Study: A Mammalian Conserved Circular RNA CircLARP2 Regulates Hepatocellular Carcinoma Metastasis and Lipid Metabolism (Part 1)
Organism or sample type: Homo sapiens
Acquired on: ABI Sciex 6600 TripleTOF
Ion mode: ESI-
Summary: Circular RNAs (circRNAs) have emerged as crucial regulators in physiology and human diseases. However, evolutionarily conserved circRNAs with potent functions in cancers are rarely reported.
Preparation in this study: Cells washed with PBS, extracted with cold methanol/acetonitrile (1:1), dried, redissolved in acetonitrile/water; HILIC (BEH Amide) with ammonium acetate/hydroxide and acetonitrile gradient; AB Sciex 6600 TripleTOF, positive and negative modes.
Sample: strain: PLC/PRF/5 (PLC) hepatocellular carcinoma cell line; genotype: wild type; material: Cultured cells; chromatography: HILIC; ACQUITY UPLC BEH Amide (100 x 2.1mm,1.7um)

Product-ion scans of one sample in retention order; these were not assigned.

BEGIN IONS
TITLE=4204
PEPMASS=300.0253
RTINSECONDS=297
72.009 10
106.044 18
107.052 44
147.071 100
164.043 4
202.051 82
218.019 38
END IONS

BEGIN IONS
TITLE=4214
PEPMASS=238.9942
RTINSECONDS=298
59.016 100
END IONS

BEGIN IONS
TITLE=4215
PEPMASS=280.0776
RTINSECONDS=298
59.016 14
116.070 100
END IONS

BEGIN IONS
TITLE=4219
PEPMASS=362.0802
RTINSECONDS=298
59.016 10
116.073 100
141.018 12
198.074 16
END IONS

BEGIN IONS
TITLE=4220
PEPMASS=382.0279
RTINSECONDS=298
107.049 9
116.073 30
198.074 6
202.049 100
218.026 17
END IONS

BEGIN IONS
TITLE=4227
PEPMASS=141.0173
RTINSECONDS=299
59.017 100
END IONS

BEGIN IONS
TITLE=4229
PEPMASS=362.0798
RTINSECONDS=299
59.016 8
116.071 100
141.018 5
180.064 6
198.074 17
END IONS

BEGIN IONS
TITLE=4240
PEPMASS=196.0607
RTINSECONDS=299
114.057 100
END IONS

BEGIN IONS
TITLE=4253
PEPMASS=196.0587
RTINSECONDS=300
59.015 5
114.057 100
END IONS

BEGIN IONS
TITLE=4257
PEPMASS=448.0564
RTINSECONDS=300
114.057 26
141.018 12
196.058 48
202.047 100
284.048 90
END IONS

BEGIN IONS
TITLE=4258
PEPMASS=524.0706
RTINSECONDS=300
59.015 4
114.056 20
141.017 35
196.060 100
202.047 8
223.021 4
278.057 7
284.048 10
END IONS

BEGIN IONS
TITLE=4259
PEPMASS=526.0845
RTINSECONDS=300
59.013 4
114.056 5
116.069 18
141.017 36
196.058 21
198.074 100
280.078 7
END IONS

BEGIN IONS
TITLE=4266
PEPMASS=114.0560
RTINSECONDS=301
45.003 15
68.057 15
114.059 100
END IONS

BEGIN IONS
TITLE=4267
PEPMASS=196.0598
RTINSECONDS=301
59.015 7
114.057 100
END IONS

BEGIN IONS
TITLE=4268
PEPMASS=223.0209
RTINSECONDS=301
59.015 100
END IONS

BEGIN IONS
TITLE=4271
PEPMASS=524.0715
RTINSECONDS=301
59.015 4
114.056 21
141.017 36
196.060 100
278.062 6
END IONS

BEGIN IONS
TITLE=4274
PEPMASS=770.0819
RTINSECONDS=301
141.018 33
196.060 38
223.019 27
278.064 36
305.022 57
360.063 100
387.023 45
442.062 98
443.061 4
448.053 5
469.024 11
524.066 30
606.077 4
END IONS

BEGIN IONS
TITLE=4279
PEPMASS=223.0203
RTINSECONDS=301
59.019 100
END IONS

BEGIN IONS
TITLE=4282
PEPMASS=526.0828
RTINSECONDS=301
59.016 9
116.076 20
141.018 79
196.058 14
197.061 4
198.076 100
END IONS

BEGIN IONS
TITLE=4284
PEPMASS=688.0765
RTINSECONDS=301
141.017 59
196.058 100
223.023 24
278.064 45
305.022 45
360.066 96
387.023 12
442.069 33
END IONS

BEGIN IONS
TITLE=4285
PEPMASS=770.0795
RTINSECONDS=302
114.057 4
141.018 27
196.058 30
223.017 24
278.062 28
305.022 56
360.063 98
387.021 36
442.066 100
469.024 9
524.063 27
606.070 4
END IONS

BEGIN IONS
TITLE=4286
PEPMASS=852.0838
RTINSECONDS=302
141.018 17
196.058 19
223.019 18
278.060 14
305.025 56
360.063 71
387.021 62
442.069 100
469.027 34
524.067 97
530.054 4
551.029 9
606.077 36
688.067 10
END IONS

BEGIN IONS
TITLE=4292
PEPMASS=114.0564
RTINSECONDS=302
59.017 100
86.023 50
END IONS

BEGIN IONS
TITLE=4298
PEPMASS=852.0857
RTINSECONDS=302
141.017 17
196.058 18
223.023 16
278.062 11
305.022 49
360.061 54
387.026 49
442.069 92
469.027 27
524.067 100
551.033 7
606.077 33
688.074 13
END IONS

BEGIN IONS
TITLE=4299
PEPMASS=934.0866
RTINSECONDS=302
141.020 12
196.060 6
223.019 8
278.062 7
305.022 27
360.063 28
387.026 58
442.074 84
469.024 33
524.070 79
551.023 20
606.077 100
633.031 9
688.071 54
770.073 19
END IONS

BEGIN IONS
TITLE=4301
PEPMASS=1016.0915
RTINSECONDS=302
141.022 4
305.020 35
360.061 10
387.021 41
442.069 13
469.021 40
524.073 46
551.029 31
606.074 51
633.024 37
688.067 100
689.088 5
715.034 15
770.077 59
852.079 29
934.079 6
END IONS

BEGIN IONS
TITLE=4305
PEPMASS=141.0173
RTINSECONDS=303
59.018 100
END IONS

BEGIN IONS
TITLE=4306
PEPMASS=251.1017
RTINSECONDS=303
59.014 70
114.056 100
END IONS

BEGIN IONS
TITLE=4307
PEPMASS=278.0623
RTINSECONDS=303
59.015 7
114.056 100
END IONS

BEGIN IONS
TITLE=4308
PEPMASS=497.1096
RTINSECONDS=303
114.054 98
141.022 8
196.060 100
251.103 54
END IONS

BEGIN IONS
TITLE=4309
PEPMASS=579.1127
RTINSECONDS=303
114.056 18
141.017 16
196.060 100
251.099 39
278.062 6
333.098 8
END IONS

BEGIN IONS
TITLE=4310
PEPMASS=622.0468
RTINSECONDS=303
114.054 9
141.015 44
196.062 100
223.017 15
251.097 29
278.065 35
305.025 12
360.066 22
END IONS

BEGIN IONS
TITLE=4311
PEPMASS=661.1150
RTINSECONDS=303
114.057 8
141.017 23
196.058 100
223.021 6
251.103 37
278.060 24
305.025 5
333.104 17
360.069 21
415.112 22
497.106 7
END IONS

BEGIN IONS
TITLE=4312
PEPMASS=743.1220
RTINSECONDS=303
114.059 6
141.018 32
196.058 100
223.019 14
251.101 34
278.062 36
305.022 24
333.101 20
360.069 60
387.023 11
415.106 55
442.060 33
497.103 32
579.105 7
END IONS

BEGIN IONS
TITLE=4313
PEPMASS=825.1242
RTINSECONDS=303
141.015 18
196.058 47
223.019 15
251.101 11
278.065 35
305.017 34
333.101 13
360.061 81
387.026 21
415.106 53
442.069 78
443.068 9
469.024 4
497.100 100
524.070 25
579.118 37
606.067 8
661.102 13
END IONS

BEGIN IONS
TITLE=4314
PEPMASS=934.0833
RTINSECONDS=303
141.018 6
196.060 9
223.019 7
278.060 7
305.017 24
360.061 22
387.021 52
442.066 92
469.018 32
497.100 4
524.070 73
551.026 30
606.070 100
607.064 4
633.035 8
688.071 50
770.069 19
END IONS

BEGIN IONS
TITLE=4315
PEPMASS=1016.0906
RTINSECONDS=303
305.020 13
360.061 12
387.018 21
442.069 16
469.030 27
524.067 38
551.033 23
606.070 56
633.028 19
688.074 100
689.066 4
715.034 7
770.069 47
852.079 23
END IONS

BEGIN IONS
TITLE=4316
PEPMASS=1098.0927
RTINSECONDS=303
360.061 4
387.026 14
442.069 12
469.024 12
524.067 17
551.026 19
606.060 32
633.031 22
688.067 56
715.034 19
770.077 100
771.091 4
797.031 5
852.083 50
879.019 4
934.084 27
1016.090 7
END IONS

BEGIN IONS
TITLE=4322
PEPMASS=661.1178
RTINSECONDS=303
114.054 9
141.020 36
196.060 100
223.019 22
251.103 33
278.062 32
305.022 31
333.101 23
360.069 20
387.021 5
415.100 25
442.069 5
497.103 8
END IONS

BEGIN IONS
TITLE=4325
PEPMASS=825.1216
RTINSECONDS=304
141.015 29
196.056 46
251.101 9
278.065 36
305.022 38
333.098 15
360.063 81
387.026 31
410.985 38
415.106 46
442.066 100
492.983 16
497.103 87
524.067 36
574.993 9
579.118 40
661.095 9
661.120 21
END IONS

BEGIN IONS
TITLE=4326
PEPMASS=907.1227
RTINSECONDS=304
141.015 32
196.060 41
223.027 11
251.101 11
278.060 24
305.017 41
360.066 98
387.023 37
415.103 49
442.063 95
469.024 20
497.106 71
524.067 92
579.111 100
606.067 48
661.124 62
688.063 13
743.120 38
END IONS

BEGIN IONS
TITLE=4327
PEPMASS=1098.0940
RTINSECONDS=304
305.027 6
360.074 4
387.021 10
442.072 8
469.021 10
524.076 16
551.023 19
606.074 34
633.035 20
688.071 39
715.034 21
770.073 100
771.076 7
797.043 6
852.087 36
934.080 30
1016.068 6
END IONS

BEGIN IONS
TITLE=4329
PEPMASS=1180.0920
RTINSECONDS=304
305.022 7
387.021 9
469.021 20
524.063 11
551.029 19
606.074 10
633.031 35
688.071 55
715.041 30
770.085 45
797.039 39
852.083 100
879.023 12
934.075 68
961.048 9
1016.086 63
1098.084 16
1180.090 6
END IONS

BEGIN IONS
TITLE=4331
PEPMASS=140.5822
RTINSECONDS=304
59.018 100
END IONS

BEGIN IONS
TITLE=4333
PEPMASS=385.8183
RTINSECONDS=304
59.014 83
141.017 100
END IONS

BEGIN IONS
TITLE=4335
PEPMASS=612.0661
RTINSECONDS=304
141.017 100
223.019 25
284.055 6
305.020 14
366.052 5
END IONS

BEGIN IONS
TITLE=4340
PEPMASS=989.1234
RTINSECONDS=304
305.027 28
360.061 26
387.026 64
442.060 65
469.030 53
497.119 29
524.063 65
551.029 39
579.115 44
606.067 57
633.013 24
661.102 100
688.067 38
715.037 17
743.104 71
770.089 21
797.031 20
825.122 53
END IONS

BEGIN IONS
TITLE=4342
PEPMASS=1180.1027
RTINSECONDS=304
387.026 5
469.024 9
524.067 6
551.026 14
606.074 9
633.017 19
688.074 31
715.045 16
770.065 50
797.031 18
820.998 6
852.083 100
879.036 8
934.080 38
935.080 4
961.052 4
1016.090 71
1098.079 11
END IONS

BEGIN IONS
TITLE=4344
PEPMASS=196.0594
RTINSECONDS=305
59.015 5
114.057 100
END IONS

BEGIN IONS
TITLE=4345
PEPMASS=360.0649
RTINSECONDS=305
59.015 9
114.056 100
141.017 4
196.056 12
END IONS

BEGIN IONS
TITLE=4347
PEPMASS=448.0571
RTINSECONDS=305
114.057 51
141.013 21
196.058 100
202.047 31
284.050 19
END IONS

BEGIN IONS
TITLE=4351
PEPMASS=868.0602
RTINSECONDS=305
141.017 30
223.019 21
305.020 100
360.061 4
387.029 99
442.069 11
469.024 44
524.067 7
551.029 14
606.070 5
END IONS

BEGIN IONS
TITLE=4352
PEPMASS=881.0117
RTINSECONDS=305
141.020 12
223.021 17
305.015 52
306.024 18
307.028 13
387.021 100
388.025 53
389.027 65
469.027 70
470.026 35
471.026 50
551.033 27
552.042 26
553.033 85
633.038 13
634.043 8
635.037 44
717.045 7
END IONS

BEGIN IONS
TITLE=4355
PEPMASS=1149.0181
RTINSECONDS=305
656.983 9
657.015 8
739.004 18
820.998 75
902.993 100
903.994 12
985.014 86
986.002 8
986.033 7
1066.948 11
1067.007 39
END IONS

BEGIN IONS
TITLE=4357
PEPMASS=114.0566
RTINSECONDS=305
59.014 20
114.060 100
END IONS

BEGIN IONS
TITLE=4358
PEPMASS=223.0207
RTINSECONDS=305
59.016 100
END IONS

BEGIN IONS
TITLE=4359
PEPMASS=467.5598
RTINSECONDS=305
59.015 100
END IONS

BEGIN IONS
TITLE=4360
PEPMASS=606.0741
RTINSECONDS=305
114.053 4
141.017 46
196.058 100
223.017 13
278.060 23
305.017 7
360.061 20
END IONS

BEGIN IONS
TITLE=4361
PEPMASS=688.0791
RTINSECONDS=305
114.056 4
141.015 51
196.060 100
223.019 24
278.062 45
305.020 37
360.063 79
387.023 9
442.069 31
END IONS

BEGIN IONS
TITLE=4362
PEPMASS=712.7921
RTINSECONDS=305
141.018 45
196.058 100
223.023 26
278.060 41
305.027 40
360.061 64
387.018 9
442.066 26
END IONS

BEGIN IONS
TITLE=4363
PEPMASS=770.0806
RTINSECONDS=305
141.017 25
196.058 26
223.021 20
278.062 32
305.020 51
360.061 80
387.023 39
442.063 100
469.024 8
524.070 29
606.064 4
END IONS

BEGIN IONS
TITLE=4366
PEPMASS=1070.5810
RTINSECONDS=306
305.027 94
387.023 89
442.060 23
469.024 80
524.057 23
551.036 100
606.074 28
633.035 89
661.106 39
688.082 33
715.045 91
743.116 34
770.089 27
797.031 80
879.023 31
934.092 26
961.030 26
1016.094 23
END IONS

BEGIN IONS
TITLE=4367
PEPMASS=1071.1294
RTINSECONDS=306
141.015 20
305.022 54
387.018 52
442.074 62
469.027 60
470.026 20
524.070 37
551.033 70
579.101 20
606.074 58
633.035 80
688.071 69
715.026 35
743.108 100
770.081 45
825.122 88
852.075 24
907.093 54
END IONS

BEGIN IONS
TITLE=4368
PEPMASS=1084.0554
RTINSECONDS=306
141.015 12
223.017 9
305.020 38
387.021 100
388.039 9
469.033 56
551.036 84
633.028 76
714.981 9
715.037 88
716.034 13
743.120 9
797.043 96
798.051 9
879.044 60
961.017 54
1043.042 33
1044.082 9
END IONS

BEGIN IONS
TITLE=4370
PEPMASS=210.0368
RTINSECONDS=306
128.036 100
END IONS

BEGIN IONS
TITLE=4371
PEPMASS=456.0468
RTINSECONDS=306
128.035 100
141.017 7
210.040 74
211.008 5
232.022 16
END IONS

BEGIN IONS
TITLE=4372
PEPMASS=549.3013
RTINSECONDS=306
127.995 5
128.033 100
141.012 5
150.018 10
210.037 70
211.002 5
221.011 10
223.025 10
232.015 20
248.060 5
314.015 5
410.982 5
END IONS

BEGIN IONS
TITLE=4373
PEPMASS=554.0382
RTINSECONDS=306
141.017 100
142.023 37
143.023 31
143.987 6
144.019 11
210.042 4
223.019 13
224.025 16
225.012 6
226.030 7
305.022 6
306.034 8
307.018 6
308.028 10
308.041 4
END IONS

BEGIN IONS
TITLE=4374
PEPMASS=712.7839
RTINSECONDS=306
141.015 100
142.020 31
143.016 21
143.023 10
143.986 10
144.028 31
210.037 10
223.019 21
225.023 31
226.032 21
305.017 21
306.005 10
307.001 10
308.014 21
384.027 10
385.019 10
410.985 10
466.044 31
END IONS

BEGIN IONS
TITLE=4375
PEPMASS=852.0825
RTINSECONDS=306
141.018 23
196.058 20
223.023 12
278.062 11
305.022 53
360.061 66
387.026 52
442.063 100
469.030 32
524.070 99
551.026 9
606.074 34
688.078 10
END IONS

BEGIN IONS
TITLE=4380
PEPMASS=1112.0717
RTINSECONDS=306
305.025 14
387.015 16
469.027 18
551.026 51
633.021 56
634.032 11
642.036 11
715.037 67
724.031 74
770.073 11
797.027 21
806.033 36
866.044 11
879.031 24
879.056 18
888.028 100
970.024 26
1052.047 23
END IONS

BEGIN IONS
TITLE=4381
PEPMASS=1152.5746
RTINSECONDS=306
141.015 24
223.017 24
223.031 24
305.020 31
387.026 60
469.021 47
551.036 97
606.064 39
633.031 81
688.071 31
715.034 91
770.073 56
797.035 45
798.031 31
825.118 39
879.036 61
961.052 100
1043.010 31
END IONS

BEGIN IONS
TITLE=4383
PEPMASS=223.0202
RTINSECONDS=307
59.020 100
END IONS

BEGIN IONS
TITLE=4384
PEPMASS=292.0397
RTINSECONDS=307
59.015 48
128.035 100
END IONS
